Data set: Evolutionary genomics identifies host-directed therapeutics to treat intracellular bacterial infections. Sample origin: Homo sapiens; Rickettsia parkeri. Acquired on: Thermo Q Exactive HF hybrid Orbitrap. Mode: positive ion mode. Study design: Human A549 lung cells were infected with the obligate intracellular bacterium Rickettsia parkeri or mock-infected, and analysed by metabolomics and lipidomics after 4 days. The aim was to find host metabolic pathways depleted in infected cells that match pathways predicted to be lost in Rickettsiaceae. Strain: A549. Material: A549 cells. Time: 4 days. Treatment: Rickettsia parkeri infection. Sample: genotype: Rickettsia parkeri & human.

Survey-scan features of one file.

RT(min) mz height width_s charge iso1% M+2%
1.01 88.5091 2.9e6 1 - - -
1.01 138.9801 2.9e6 1 - - -
1.01 139.1230 2.8e6 1 - - -
1.01 100.0110 2.7e6 1 - - -
1.01 261.8943 2.7e6 2 - - -
1.01 78.9989 2.7e6 1 - - -
1.01 90.0084 2.3e6 1 - - -
1.01 89.0083 2.1e6 1 - - -
1.01 100.9321 1.9e6 1 - - -
1.01 117.1386 1.8e6 1 - - -
1.01 117.9797 1.8e6 1 - - -
1.01 95.9734 1.7e6 1 - - -
1.01 100.1120 1.6e6 1 - - -
1.01 96.9611 1.4e6 1 - - -
1.01 116.9517 1.4e6 1 - - -
1.01 105.5199 1.3e6 1 - - -
1.01 155.9743 1.3e6 1 - - -
1.01 113.9602 1.2e6 2 - - -
1.01 300.8973 1.2e6 3 - - -
1.01 263.8892 1.1e6 1 - - -
1.01 144.9568 9.8e5 1 - - -
1.01 90.0070 9.1e5 1 - - -
1.01 147.9519 8.7e5 2 - - -
1.01 119.9752 8.0e5 2 - - -
1.01 79.9967 7.3e5 1 - - -
1.01 436.7273 6.5e5 2 - - -
1.02 264.8727 2.8e6 1 - - -
1.02 109.5152 2.7e6 1 - - -
1.02 182.9619 2.6e6 1 - - -
1.02 291.8841 2.6e6 4 - - -
1.02 95.0491 2.4e6 1 - - -
1.02 286.8547 2.4e6 2 - - -
1.02 338.8030 2.1e6 2 - - -
1.02 209.9458 2.0e6 1 - - -
1.02 200.9723 1.9e6 1 - - -
1.02 327.9179 1.9e6 15 - - -
1.02 72.0808 1.7e6 1 - - -
1.02 107.5173 1.7e6 2 - - -
1.02 314.8494 1.6e6 1 - - -
1.02 64.0159 1.6e6 1 - - -
1.02 212.0740 1.6e6 1 - - -
1.02 158.9722 1.6e6 1 - - -
1.02 304.9020 1.5e6 1 - - -
1.02 157.9738 1.5e6 4 - - -
1.02 279.9048 1.4e6 1 - - -
1.02 318.9078 1.3e6 1 - - -
1.02 96.9719 1.3e6 1 - - -
1.02 272.9023 1.2e6 2 - - -
1.02 368.7929 1.2e6 1 - - -
1.02 331.9163 1.2e6 2 - - -
1.02 154.9668 1.1e6 1 - - -
1.02 126.9675 1.0e6 1 - - -
1.02 130.9664 1.0e6 4 - - -
1.02 604.3842 1.0e6 1 - - -
1.02 185.9832 9.9e5 1 - - -
1.02 266.8732 8.4e5 1 - - -
1.02 224.9885 8.1e5 1 - - -
1.02 210.0582 7.8e5 2 - - -
1.02 466.7228 7.6e5 3 - - -
1.02 334.8072 7.6e5 3 - - -
1.02 411.8193 7.5e5 1 - - -
1.02 363.8007 7.3e5 3 - - -
1.02 306.9156 7.0e5 1 - - -
1.02 89.9399 6.7e5 3 - - -
1.02 584.6578 6.0e5 3 - - -
1.02 340.7978 6.0e5 2 - - -
1.02 88.9320 5.7e5 2 - - -
1.02 221.9938 5.4e5 1 - - -
1.02 290.8868 4.8e5 2 - - -
1.02 468.7197 4.6e5 2 - - -
1.02 118.9427 4.4e5 2 - - -
1.02 70.0652 4.3e5 8 - - -
1.02 160.9693 4.3e5 5 - - -
1.02 142.9963 4.1e5 2 - - -
1.02 170.0270 3.9e5 2 - - -
1.02 365.8000 3.8e5 5 - - -
1.02 304.2480 3.7e5 4 - - -
1.02 114.0662 3.5e5 7 - - -
1.03 131.9298 1.9e6 5 - - -
1.03 313.9285 1.5e6 3 - - -
1.03 133.9599 1.0e6 3 - - -
1.03 120.1019 9.3e5 3 - - -
1.03 309.8949 9.2e5 3 - - -
1.03 327.0080 6.4e5 7 - - -
1.03 293.8830 5.1e5 3 - - -
1.03 71.9710 4.1e5 6 - - -
1.03 71.9721 3.9e5 6 - - -
1.03 196.5494 3.6e5 8 - - -
1.03 319.7936 3.3e5 3 - - -
1.03 232.1135 2.8e5 5 - - -
1.03 60.0558 2.5e5 3 - - -
1.03 214.9723 2.4e5 3 - - -
1.03 156.9907 6.1e5 20 - - -
1.04 77.0390 9.4e5 2 - - -
1.04 131.9617 1.9e6 3 - - -
1.04 145.9791 1.6e6 4 - - -
1.04 233.9147 1.1e6 3 - - -
1.04 184.1695 9.8e5 2 - - -
1.04 235.9130 9.3e5 2 - - -
1.04 216.0952 5.8e5 8 - - -
1.04 274.1648 4.8e5 2 - - -
1.04 272.1491 4.2e5 3 - - -
1.04 149.0233 4.0e5 6 - - -
1.04 111.5190 3.2e5 14 - - -
1.04 147.0130 3.0e5 4 - - -
1.04 146.9475 3.0e5 4 - - -
1.05 464.7223 2.7e6 4 1 18 -
1.05 224.1855 2.6e6 2 1 12 -
1.05 364.7973 2.2e6 5 - - -
1.05 303.9039 1.6e6 7 - - -
1.05 211.0965 1.6e6 2 - - -
1.05 149.0596 1.5e6 2 - - -
1.05 357.8232 1.4e6 7 1 18 -
1.05 354.7686 8.9e5 5 - - -
1.05 582.6577 8.8e5 4 - - -
1.05 147.9772 8.4e5 4 - - -
1.05 146.9734 8.0e5 2 - - -
1.05 503.7532 7.6e5 5 - - -
1.05 462.7269 6.5e5 4 - - -
1.05 295.8707 6.2e5 4 - - -
1.05 150.0912 6.0e5 2 - - -
1.05 131.1067 5.7e5 4 - - -
1.05 316.7968 5.7e5 4 - - -
1.05 324.2380 5.5e5 3 - - -
1.05 174.9569 5.0e5 13 - - -
1.05 267.1587 4.8e5 2 - - -
1.05 432.8355 4.8e5 5 - - -
1.05 497.7186 4.5e5 3 - - -
1.05 512.7279 4.5e5 3 - - -
1.05 136.0757 4.2e5 2 - - -
1.05 714.5725 4.1e5 2 - - -
1.05 653.6792 3.6e5 3 - - -
1.05 625.6843 3.6e5 3 - - -
1.06 161.0743 2.7e6 2 - - -
1.06 128.9507 1.9e6 7 - - -
1.06 355.8760 1.3e6 4 - - -
1.06 395.7953 1.3e6 4 - - -
1.06 400.8450 1.2e6 6 - - -
1.06 409.8198 1.2e6 6 - - -
1.06 180.1595 1.2e6 2 - - -
1.06 377.8291 1.2e6 5 - - -
1.06 277.8599 1.0e6 5 - - -
1.06 204.1019 9.9e5 2 - - -
1.06 264.0225 9.6e5 2 - - -
1.06 403.8286 9.3e5 4 1 42 -
1.06 623.6843 7.8e5 4 - - -
1.06 107.0703 7.5e5 2 - - -
1.06 240.1805 6.9e5 2 - - -
1.06 233.0783 6.7e5 2 - - -
1.06 509.7457 6.6e5 2 - - -
1.06 334.9100 6.6e5 6 - - -
1.06 397.7938 6.5e5 4 - - -
1.06 115.0754 6.0e5 4 - - -
1.06 171.9929 5.9e5 7 - - -
1.06 495.7202 5.8e5 5 - - -
1.06 169.0858 5.4e5 2 - - -
1.06 553.7546 5.1e5 3 - - -
1.06 302.1962 4.9e5 3 - - -
1.06 204.1232 4.9e5 4 - - -
1.06 288.1804 4.7e5 2 - - -
1.06 82.2274 4.7e5 7 - - -
1.06 133.9269 4.4e5 7 - - -
1.06 504.7531 4.4e5 6 - - -
1.06 234.1337 4.1e5 3 - - -
1.06 460.7799 4.0e5 2 - - -
1.06 434.8211 3.8e5 10 - - -
1.06 169.1223 3.7e5 6 - - -
1.06 111.9844 3.6e5 11 - - -
1.06 651.6789 3.6e5 4 - - -
1.06 356.7666 3.5e5 7 - - -
1.06 392.7922 3.3e5 4 - - -
1.06 641.6494 3.1e5 4 - - -
1.06 176.9527 3.0e5 19 - - -
1.06 253.1796 3.0e5 2 - - -
1.06 197.1174 2.4e5 11 - - -
1.06 266.1962 2.9e6 2 1 11 -
1.06 177.0691 1.7e6 2 - - -
1.06 183.9849 1.1e6 23 - - -
1.06 432.2378 6.1e5 2 - - -
1.06 538.7226 4.7e5 6 - - -
1.06 88.0216 4.7e5 2 - - -
1.06 362.8022 4.6e5 5 - - -
1.06 230.0846 3.1e5 6 - - -
1.07 241.1044 2.4e6 2 1 14 -
1.07 231.1590 1.0e6 2 - - -
1.07 264.1806 5.2e5 2 - - -
1.07 272.1855 4.5e5 2 - - -
1.08 332.9106 2.6e6 6 - - -
1.08 188.9785 2.2e6 17 - - -
1.08 433.8190 1.6e6 15 - - -
1.08 279.0933 1.5e6 2 - - -
1.08 400.8216 5.9e5 5 - - -
1.08 437.8141 5.0e5 5 - - -
1.08 137.9877 4.9e5 25 - - -
1.08 155.9936 4.9e5 15 - - -
1.08 431.8235 4.5e5 4 - - -
1.08 282.1909 3.1e5 10 - - -
1.08 82.2288 3.0e5 16 - - -
1.08 255.1588 3.0e5 4 - - -
1.08 579.7488 2.4e5 12 - - -
1.08 171.1491 2.1e6 3 - - -
1.08 166.1437 7.9e5 2 - - -
1.08 361.8189 6.4e5 5 - - -
1.08 432.8215 4.3e5 6 - - -
1.08 227.0153 3.3e5 4 - - -
1.08 224.2007 3.2e5 20 - - -
1.08 204.9913 2.7e5 17 - - -
1.09 145.1335 2.9e6 2 - - -
1.09 183.1016 2.7e6 2 1 11 -
1.09 73.0648 1.1e6 4 - - -
1.09 208.1542 9.3e5 4 - - -
1.09 120.0255 5.7e5 15 - - -
1.09 202.9960 5.2e5 21 - - -
1.09 435.8194 4.8e5 8 - - -
1.09 199.0008 2.5e5 3 - - -
1.10 218.1387 1.6e6 2 - - -
1.10 384.2954 1.4e6 2 - - -
1.10 182.9946 1.2e6 23 - - -
1.10 201.1122 5.6e5 2 - - -
1.10 123.0804 5.4e5 6 - - -
1.10 214.1800 5.1e5 3 - - -
1.10 266.1600 4.2e5 2 - - -
1.10 139.9959 4.0e5 14 - - -
1.10 201.9910 3.8e5 15 - - -
1.10 222.0163 3.8e5 10 - - -
1.10 230.0049 2.6e5 17 - - -
1.10 178.9905 2.5e5 4 - - -
1.10 153.0109 2.5e5 3 - - -
1.10 75.0998 2.3e5 2 - - -
1.10 200.1643 8.0e5 4 - - -
1.10 341.8926 7.0e5 2 - - -
1.10 173.1647 6.6e5 2 - - -
1.10 187.9808 4.8e5 6 - - -
1.10 194.0965 3.0e5 3 - - -
1.10 142.9837 2.9e5 13 - - -
1.11 178.0354 1.9e6 2 - - -
1.11 369.3514 1.2e6 2 1 26 -
1.11 262.1648 1.1e6 2 - - -
1.11 220.1330 1.0e6 2 - - -
1.11 229.1433 8.7e5 2 - - -
1.11 169.0857 7.0e5 2 - - -
1.11 227.1276 5.3e5 6 - - -
1.11 205.0639 5.2e5 2 - - -
1.11 192.1381 3.5e5 16 - - -
1.11 245.1381 3.5e5 2 - - -
1.11 158.1175 3.3e5 4 - - -
1.11 179.0638 2.6e5 3 - - -
1.11 137.0961 2.4e5 8 - - -
1.11 239.1642 2.3e5 3 - - -
1.12 214.1011 5.5e5 2 - - -
1.12 221.1018 5.4e5 3 - - -
1.12 273.1671 2.3e6 2 - - -
1.12 142.9911 2.0e6 19 - - -
1.12 238.1284 1.3e6 3 - - -
1.12 211.1328 1.2e6 5 - - -
1.12 268.0629 1.1e6 2 - - -
1.12 125.9722 9.5e5 17 - - -
1.12 280.1390 8.5e5 2 - - -
1.12 62.7953 8.3e5 2 - - -
1.12 282.1546 7.4e5 3 - - -
1.12 144.1018 6.3e5 2 - - -
1.12 109.0760 5.5e5 2 - - -
1.12 413.9930 5.0e5 3 - - -
1.12 263.1124 4.9e5 2 - - -
1.12 276.1441 3.5e5 3 - - -
1.12 153.0910 3.1e5 5 - - -
1.12 233.1746 3.0e5 2 - - -
1.12 252.1809 2.8e5 6 - - -
1.12 175.1328 2.6e5 2 - - -
1.12 217.1069 2.5e5 4 - - -
1.12 172.0968 2.4e5 3 - - -
1.13 174.1488 2.9e6 2 1 14 -
1.13 191.0848 2.3e6 2 - - -
1.13 156.1383 8.4e5 2 - - -
1.13 146.0269 6.9e5 2 - - -
1.13 246.1699 6.5e5 4 - - -
1.13 227.1640 6.0e5 3 - - -
1.13 62.7963 5.5e5 2 - - -
1.13 324.1651 5.5e5 2 - - -
1.13 296.2430 5.2e5 2 - - -
1.13 224.1493 3.5e5 4 - - -
1.13 235.1539 3.1e5 4 - - -
1.13 146.9873 2.4e5 7 - - -
1.13 92.0369 2.3e5 14 - - -
1.14 210.1336 4.7e5 2 - - -
1.14 324.2014 4.6e5 4 - - -
1.14 148.0790 3.2e5 2 - - -
1.14 278.1597 9.5e5 3 - - -
1.14 157.0834 9.5e5 2 - - -
1.14 87.0441 4.1e5 3 - - -
1.14 90.0085 3.7e5 9 - - -
1.15 89.0597 2.0e6 2 - - -
1.15 73.0648 1.8e6 2 - - -
1.15 196.1178 1.2e6 2 - - -
1.15 237.1330 1.1e6 2 - - -
1.15 252.1441 8.7e5 2 - - -
1.15 235.0261 6.2e5 2 - - -
1.15 130.0863 5.6e5 4 - - -
1.15 121.0232 3.2e5 3 - - -
1.16 172.1331 2.5e6 3 1 13 -
1.16 254.1597 2.0e6 2 - - -
1.16 290.1596 1.7e6 3 - - -
1.16 117.0910 1.7e6 3 - - -
1.16 109.1012 7.0e5 4 - - -
1.16 254.0472 5.4e5 2 - - -
1.16 336.2014 5.3e5 3 - - -
1.16 318.1911 4.9e5 3 - - -
1.16 199.1692 4.2e5 3 - - -
1.16 241.1432 3.4e5 8 - - -
1.16 228.0687 2.8e5 9 - - -
1.16 240.1441 2.7e6 2 - - -
1.16 223.1175 1.5e6 2 - - -
1.16 186.1488 7.0e5 2 - - -
1.16 195.1228 6.5e5 4 - - -
1.16 133.0860 5.8e5 2 - - -
1.16 370.2587 5.4e5 2 - - -
1.16 281.0581 2.5e5 2 - - -
1.17 151.0324 5.7e5 2 - - -
1.17 298.1860 5.4e5 2 - - -
1.17 144.9753 4.9e5 5 - - -
1.17 155.1066 4.7e5 8 - - -
1.17 144.9763 4.5e5 5 - - -
1.17 141.9521 3.5e5 4 - - -
1.17 110.0151 2.5e5 4 - - -
1.17 125.1073 2.4e5 14 - - -
1.18 145.0971 1.1e6 2 - - -
1.18 312.2377 7.0e5 2 - - -
1.18 110.5185 6.0e5 11 - - -
1.18 292.1752 2.4e5 4 - - -
1.18 284.1702 2.0e6 2 - - -
1.18 223.1540 1.9e6 2 - - -
1.18 240.1805 1.8e6 2 - - -
1.18 200.1280 1.6e6 2 - - -
1.18 295.2115 6.4e5 3 - - -
1.18 376.1898 4.8e5 2 - - -
1.18 322.8830 4.8e5 16 - - -
1.18 197.0480 2.6e5 10 - - -
1.18 277.1216 2.5e5 2 - - -
1.19 261.0726 6.1e5 2 - - -
1.19 141.0910 3.7e5 4 - - -
1.19 240.0317 3.2e5 3 - - -
1.19 141.9652 2.9e5 4 - - -
1.20 182.0221 8.3e5 14 - - -
1.20 180.0219 7.4e5 6 - - -
1.20 304.1753 7.0e5 2 - - -
1.20 204.1230 5.2e5 2 - - -
1.20 182.9405 4.2e5 4 - - -
1.20 153.0109 2.8e5 6 - - -
1.20 74.0601 2.8e5 8 - - -
1.20 497.7189 2.5e5 6 - - -
1.20 251.1642 2.4e5 3 - - -
1.20 259.0164 2.8e6 2 - - -
1.20 128.1070 1.8e6 3 - - -
1.20 181.0144 1.4e6 8 - - -
1.20 404.9465 1.3e6 2 - - -
1.20 328.1965 1.3e6 2 - - -
1.20 316.8910 5.7e5 10 - - -
1.20 363.9200 5.6e5 2 - - -
1.20 191.1640 4.3e5 2 - - -
1.20 254.1961 3.9e5 4 - - -
1.20 182.9696 3.6e5 2 - - -
1.20 125.0597 3.5e5 2 - - -
1.20 236.1490 3.3e5 2 - - -
1.20 195.0878 3.2e5 2 - - -
1.20 214.1440 2.7e5 7 - - -
1.20 103.1311 2.6e5 17 - - -
1.20 171.9593 2.4e5 12 - - -
1.20 408.7873 2.3e5 16 - - -
1.21 215.1253 1.8e6 2 1 10 -
1.21 117.0910 1.8e6 2 - - -
1.21 144.1383 9.4e5 2 - - -
1.21 284.2065 7.5e5 2 - - -
1.21 175.1330 5.2e5 2 - - -
1.21 267.0426 5.1e5 2 - - -
1.21 238.2011 5.0e5 2 - - -
1.21 127.9676 4.2e5 7 - - -
1.21 184.0177 2.8e5 18 - - -
1.21 339.9286 2.4e5 6 - - -
1.22 216.1958 8.7e5 2 - - -
1.22 371.9461 6.7e5 4 - - -
1.22 141.9522 3.8e5 14 - - -
1.22 276.1804 3.7e5 3 - - -
1.22 310.8549 2.9e5 6 - - -
1.22 129.9586 1.3e6 23 - - -
1.22 182.9755 1.2e6 10 - - -
1.22 182.1387 9.8e5 2 - - -
1.22 210.1336 9.0e5 2 - - -
1.22 390.0600 5.7e5 2 - - -
1.22 183.0096 4.9e5 3 - - -
1.22 117.1022 4.6e5 3 - - -
1.22 107.0703 4.0e5 4 - - -
1.22 103.0753 3.9e5 3 - - -
1.22 338.3415 3.7e5 24 - - -
1.22 222.1337 2.4e5 2 - - -
1.22 425.7888 2.3e5 7 - - -
1.23 165.1121 2.5e6 2 - - -
1.23 254.1597 1.6e6 2 - - -
1.23 228.0074 1.5e6 16 - - -
1.23 131.5335 6.2e5 2 - - -
1.23 217.1798 6.0e5 2 - - -
